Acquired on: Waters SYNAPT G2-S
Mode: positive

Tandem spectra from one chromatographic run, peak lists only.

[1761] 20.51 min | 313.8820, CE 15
145.077; 78
154.935; 78
171.859; 56
205.841; 97
207.836; 85
211.874; 80
223.851; 100
248.828; 54
252.932; 81
258.107; 81

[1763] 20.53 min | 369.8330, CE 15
113.977; 76
171.861; 79
173.858; 92
190.854; 85
215.872; 100
234.872; 74
244.871; 95
269.015; 79
293.803; 82
331.854; 92

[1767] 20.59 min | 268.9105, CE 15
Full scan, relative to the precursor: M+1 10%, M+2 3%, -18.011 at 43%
187.850; 42
202.889; 79
206.897; 49
206.904; 97
209.880; 39
209.896; 36
210.886; 36
227.879; 50
228.893; 100
252.914; 33

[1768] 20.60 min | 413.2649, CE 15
136.060; 41
218.951; 45
265.807; 100
298.803; 44
327.814; 52
339.834; 53
365.900; 47
383.449; 55
395.798; 42
413.260; 42

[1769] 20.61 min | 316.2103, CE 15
132.905; 50
162.052; 50
207.885; 67
215.823; 47
230.888; 67
233.835; 43
235.837; 100
242.873; 60
268.848; 55
302.799; 53

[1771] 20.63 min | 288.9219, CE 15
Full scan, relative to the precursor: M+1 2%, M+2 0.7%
132.906; 100
138.039; 52
146.856; 69
152.873; 53
172.862; 64
209.871; 66
211.880; 65
212.868; 71
232.826; 42
252.813; 48

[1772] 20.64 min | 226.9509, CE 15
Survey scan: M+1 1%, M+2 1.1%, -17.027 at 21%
106.952; 77
128.893; 95
133.913; 61
137.918; 50
144.911; 98
149.905; 66
150.911; 98
151.914; 50
167.876; 86
192.980; 100

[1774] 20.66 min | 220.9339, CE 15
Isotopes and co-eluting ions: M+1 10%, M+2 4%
133.913; 100
135.008; 29
151.919; 24
169.930; 25
181.874; 28
201.069; 57
202.907; 40

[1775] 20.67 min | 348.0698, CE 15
136.064; 19
202.840; 17
204.833; 100
204.839; 20
249.830; 19
249.839; 30
258.867; 19
266.833; 35
288.850; 22
302.853; 17

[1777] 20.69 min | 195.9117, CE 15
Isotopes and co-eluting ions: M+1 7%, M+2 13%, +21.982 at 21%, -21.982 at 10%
107.062; 39
120.951; 47
125.946; 35
130.906; 53
136.930; 31
148.842; 31
158.073; 59
159.082; 29
167.920; 100
187.854; 33

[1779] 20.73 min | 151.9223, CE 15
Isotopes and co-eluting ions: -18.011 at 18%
127.056; 100

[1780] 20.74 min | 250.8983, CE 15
111.873; 41
118.899; 41
136.059; 100
140.913; 38
151.000; 38
151.921; 38
179.039; 46
182.934; 56

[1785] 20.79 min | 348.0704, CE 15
136.061; 65
136.066; 29
137.066; 29
193.031; 28
204.834; 100
239.300; 26
265.837; 25
268.828; 26
307.243; 25
311.835; 29

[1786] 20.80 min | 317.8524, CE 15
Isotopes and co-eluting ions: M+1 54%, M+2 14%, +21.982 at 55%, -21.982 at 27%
110.056; 52
128.871; 50
136.059; 62
146.888; 43
174.834; 100
216.821; 55
231.840; 48
234.826; 50
254.876; 80
277.827; 53

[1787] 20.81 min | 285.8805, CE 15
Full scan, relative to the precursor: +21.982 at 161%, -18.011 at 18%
136.930; 17
152.951; 18
189.977; 14
204.064; 19
209.871; 100
209.877; 88
227.881; 52
227.887; 48
229.874; 14
268.994; 16

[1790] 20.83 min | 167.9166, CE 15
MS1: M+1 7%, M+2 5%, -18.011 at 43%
140.072; 58
150.915; 100

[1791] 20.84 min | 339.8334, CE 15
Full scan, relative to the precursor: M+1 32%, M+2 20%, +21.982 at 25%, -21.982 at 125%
171.859; 98
206.902; 100
207.881; 78
215.840; 78
238.817; 64
276.824; 78
283.089; 58
292.219; 78
325.025; 78
337.092; 65

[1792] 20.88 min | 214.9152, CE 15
140.921; 74
151.909; 100
197.023; 72

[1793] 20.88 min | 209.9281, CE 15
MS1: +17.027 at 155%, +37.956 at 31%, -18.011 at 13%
149.905; 35
150.101; 100
150.986; 39
155.858; 44

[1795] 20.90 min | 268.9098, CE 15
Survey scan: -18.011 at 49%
127.877; 41
147.855; 47
182.944; 49
187.918; 45
193.871; 60
210.880; 100
210.885; 73
210.895; 39
228.089; 66
228.885; 48

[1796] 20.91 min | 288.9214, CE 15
144.867; 76
168.146; 59
171.999; 61
186.880; 61
212.867; 69
229.870; 100
232.826; 65
232.869; 88
238.891; 61
255.859; 85

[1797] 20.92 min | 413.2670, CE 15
143.083; 62
213.935; 57
250.824; 93
267.830; 95
289.792; 64
306.845; 60
320.819; 78
355.795; 67
366.756; 100
378.885; 69

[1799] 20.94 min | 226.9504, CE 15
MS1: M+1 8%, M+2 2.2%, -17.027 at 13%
112.900; 69
128.898; 83
132.903; 49
134.893; 44
149.897; 31
149.906; 100
150.918; 42
158.899; 37
158.926; 53
194.964; 34

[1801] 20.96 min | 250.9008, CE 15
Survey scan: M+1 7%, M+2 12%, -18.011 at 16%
130.915; 46
142.074; 44
149.911; 70
151.921; 44
169.910; 61
183.065; 54
184.891; 61
187.919; 41
189.851; 100
190.921; 54

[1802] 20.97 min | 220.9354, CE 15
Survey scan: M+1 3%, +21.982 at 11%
101.123; 87
111.894; 26
118.951; 28
121.063; 62
132.903; 23
132.908; 78
133.912; 79
149.909; 67
151.923; 100

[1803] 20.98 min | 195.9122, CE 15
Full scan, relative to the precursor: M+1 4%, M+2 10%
114.950; 100
120.832; 52
138.951; 67
138.961; 73
138.967; 58

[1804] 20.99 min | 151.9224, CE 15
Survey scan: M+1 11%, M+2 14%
108.046; 100

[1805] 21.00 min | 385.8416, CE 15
104.993; 55
128.895; 50
144.929; 44
164.014; 47
248.829; 56
253.976; 50
254.851; 100
281.825; 58
283.803; 53
316.817; 61

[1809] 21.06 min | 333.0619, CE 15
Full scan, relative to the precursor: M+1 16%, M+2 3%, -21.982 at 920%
132.907; 88
188.843; 100
188.870; 49
233.833; 82
240.861; 49
240.873; 57
252.840; 69
273.861; 84
298.843; 61
299.855; 53

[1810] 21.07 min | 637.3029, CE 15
158.968; 53
384.953; 58
396.244; 53
414.838; 64
456.748; 51
492.710; 53
502.698; 53
576.673; 100
615.649; 66
621.683; 53

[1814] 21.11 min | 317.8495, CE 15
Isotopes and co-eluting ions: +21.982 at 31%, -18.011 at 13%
136.061; 68
159.116; 68
172.840; 100
210.833; 68
225.822; 93
225.896; 68
229.867; 78
234.864; 78
243.184; 73
296.960; 64

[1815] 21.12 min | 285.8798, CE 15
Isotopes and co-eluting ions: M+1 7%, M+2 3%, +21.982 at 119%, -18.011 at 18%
132.905; 7
192.868; 15
194.869; 13
196.849; 7
209.874; 100
210.876; 12
212.868; 7
225.884; 7
227.886; 44
250.901; 10

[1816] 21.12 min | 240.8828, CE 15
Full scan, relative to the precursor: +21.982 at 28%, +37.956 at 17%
105.957; 51
133.913; 65
141.918; 49
147.913; 37
152.903; 39
159.879; 84
181.874; 33
197.104; 94
224.113; 100

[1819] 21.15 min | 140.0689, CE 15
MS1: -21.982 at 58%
102.849; 80
110.350; 34
111.820; 91
115.055; 45
125.326; 100
130.542; 36

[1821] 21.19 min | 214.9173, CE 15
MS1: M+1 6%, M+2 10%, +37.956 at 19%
145.101; 100

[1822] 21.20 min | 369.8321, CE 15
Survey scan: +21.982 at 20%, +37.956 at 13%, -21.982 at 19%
178.903; 87
234.845; 62
244.787; 100
250.871; 62
250.943; 66
266.840; 53
277.813; 87
282.858; 51
309.806; 92
334.811; 55

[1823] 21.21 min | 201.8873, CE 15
145.909; 100

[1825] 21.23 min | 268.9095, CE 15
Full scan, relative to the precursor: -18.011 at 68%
107.053; 73
136.904; 67
162.804; 47
179.117; 53
209.877; 57
210.873; 53
227.887; 57
241.104; 100
250.175; 63
254.876; 80

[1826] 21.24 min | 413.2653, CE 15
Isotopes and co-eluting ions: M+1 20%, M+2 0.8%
233.868; 37
256.976; 53
264.797; 34
267.804; 100
281.826; 60
308.808; 52
331.839; 33
338.760; 38
372.023; 35
400.267; 33

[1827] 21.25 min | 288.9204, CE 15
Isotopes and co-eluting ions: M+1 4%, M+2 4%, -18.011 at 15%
134.898; 44
172.857; 66
186.880; 45
210.879; 62
211.869; 75
228.891; 54
229.867; 82
230.879; 100
232.828; 88
245.892; 46

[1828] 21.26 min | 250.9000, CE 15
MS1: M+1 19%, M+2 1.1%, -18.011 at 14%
132.121; 57
132.904; 100
132.986; 26
133.921; 56
153.921; 39
169.936; 53
176.897; 43
189.870; 27
194.903; 43
218.072; 31

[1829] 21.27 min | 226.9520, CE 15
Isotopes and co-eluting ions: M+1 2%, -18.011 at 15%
111.905; 19
120.950; 27
128.909; 24
132.903; 100
148.909; 19
149.909; 43
156.889; 31
157.050; 20
164.947; 29
205.888; 24

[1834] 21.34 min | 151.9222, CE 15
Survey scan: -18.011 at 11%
118.290; 100

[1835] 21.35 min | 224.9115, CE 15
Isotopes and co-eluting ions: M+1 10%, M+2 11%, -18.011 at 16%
132.906; 56
149.906; 100
152.019; 88
174.900; 59

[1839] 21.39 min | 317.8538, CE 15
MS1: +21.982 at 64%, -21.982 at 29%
127.867; 63
134.073; 67
150.922; 61
171.859; 61
172.855; 67
184.892; 69
206.817; 73
207.905; 88
215.827; 100
255.819; 67

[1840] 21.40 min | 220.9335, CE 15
111.893; 42
127.891; 47
132.907; 64
134.159; 42
150.914; 94
180.961; 53
191.001; 47
207.031; 64
209.014; 100
218.094; 39

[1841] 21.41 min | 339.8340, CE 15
122.949; 85
171.856; 95
191.849; 85
204.833; 63
213.877; 73
214.025; 88
227.055; 66
230.823; 85
232.746; 100
296.837; 68

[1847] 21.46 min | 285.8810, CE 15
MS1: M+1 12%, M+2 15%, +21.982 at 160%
172.862; 16
209.871; 100
209.878; 26
210.877; 17
211.876; 12
218.866; 9
227.882; 42
250.899; 21
250.911; 17
251.868; 11

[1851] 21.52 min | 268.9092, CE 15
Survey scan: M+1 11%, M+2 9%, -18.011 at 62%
137.961; 41
191.824; 42
192.091; 50
202.901; 39
209.872; 100
209.877; 82
210.884; 33
212.874; 40
227.125; 28
227.908; 27

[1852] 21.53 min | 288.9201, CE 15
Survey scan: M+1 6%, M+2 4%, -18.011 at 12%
128.910; 41
186.880; 59
211.872; 92
211.883; 40
212.874; 59
214.833; 56
229.869; 86
229.880; 100
254.943; 41
265.825; 44

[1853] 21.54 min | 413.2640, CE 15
193.955; 52
205.841; 46
233.808; 53
240.882; 48
245.764; 53
292.145; 51
322.747; 60
329.843; 60
355.762; 100
355.802; 78

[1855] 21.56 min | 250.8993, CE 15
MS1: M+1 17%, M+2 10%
105.073; 100
132.906; 100
150.917; 85
151.921; 91
169.998; 75
180.856; 49
186.877; 69
190.878; 49
206.063; 62
207.973; 71

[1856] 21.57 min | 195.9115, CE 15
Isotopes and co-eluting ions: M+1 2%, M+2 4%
108.052; 73
120.955; 52
136.896; 47
138.953; 52
150.918; 62
167.080; 60
180.078; 48
186.831; 40
191.099; 100

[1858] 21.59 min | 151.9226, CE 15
111.038; 100

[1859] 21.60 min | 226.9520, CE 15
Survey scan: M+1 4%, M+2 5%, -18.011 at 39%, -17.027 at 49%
121.967; 24
132.904; 100
136.930; 24
139.865; 29
149.904; 38
156.888; 37
167.874; 25
168.884; 17
168.928; 20
214.113; 17

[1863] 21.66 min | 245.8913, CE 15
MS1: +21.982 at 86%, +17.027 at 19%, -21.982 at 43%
159.930; 100
180.923; 56
198.917; 71
211.870; 85
216.938; 37

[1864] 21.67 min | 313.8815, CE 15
131.860; 47
156.889; 47
187.831; 100
188.863; 45
194.907; 48
207.835; 66
211.868; 42
213.851; 53
233.837; 74
276.823; 48

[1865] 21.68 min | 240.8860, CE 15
132.904; 32
134.911; 49
163.925; 44
172.862; 100
172.869; 64
178.886; 38
180.923; 43
181.871; 38
202.077; 51
208.828; 41

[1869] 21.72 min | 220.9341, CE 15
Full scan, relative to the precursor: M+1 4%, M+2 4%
120.956; 62
128.062; 38
130.910; 38
133.908; 40
133.917; 80
135.899; 42
140.917; 33
154.896; 38
154.951; 40
191.229; 100

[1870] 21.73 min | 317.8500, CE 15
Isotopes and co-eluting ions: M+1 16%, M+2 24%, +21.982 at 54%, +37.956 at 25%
157.043; 100
160.102; 63
160.883; 63
199.880; 56
200.926; 53
220.887; 74
239.864; 60
253.939; 81
255.870; 53
270.832; 70
